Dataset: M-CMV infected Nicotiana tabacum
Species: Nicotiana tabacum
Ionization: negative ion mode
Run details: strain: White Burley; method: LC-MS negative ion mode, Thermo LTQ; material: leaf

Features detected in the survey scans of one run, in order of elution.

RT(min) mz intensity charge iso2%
5.33 396.2 2.6e3 - -
5.33 939.5 2.1e3 - -
5.33 532.9 1.6e3 - -
5.33 626.8 1.1e3 - -
5.33 535.6 1.1e3 - -
5.33 483.5 1.1e3 - -
5.34 273.0 4.5e3 - -
5.34 850.2 3.7e3 - -
5.34 374.6 3.0e3 - -
5.34 528.6 3.0e3 - -
5.34 673.4 2.6e3 - -
5.34 929.5 2.3e3 - -
5.34 205.3 2.2e3 - -
5.34 898.0 2.0e3 - -
5.34 107.9 1.7e3 - -
5.34 813.4 1.7e3 - -
5.34 480.5 1.4e3 - -
5.34 956.2 1.3e3 - -
5.34 217.2 7.6e2 - -
5.35 356.4 5.0e3 - -
5.35 437.3 2.6e3 - -
5.35 780.6 2.2e3 - -
5.35 972.6 2.1e3 - -
5.35 513.1 2.0e3 - -
5.35 845.5 5.8e3 1 -
5.35 305.3 4.1e3 - -
5.35 704.8 2.5e3 - -
5.35 371.4 2.1e3 - -
5.35 749.5 1.8e3 - -
5.35 580.3 1.6e3 - -
5.35 97.9 9.4e2 - -
5.36 393.8 3.3e3 - -
5.36 899.6 2.4e3 - -
5.36 207.2 2.1e3 - -
5.36 918.5 1.2e3 - -
5.37 757.3 3.4e3 - -
5.37 650.1 3.1e3 - -
5.37 989.9 2.5e3 - -
5.37 503.4 2.3e3 - -
5.37 959.3 1.9e3 - -
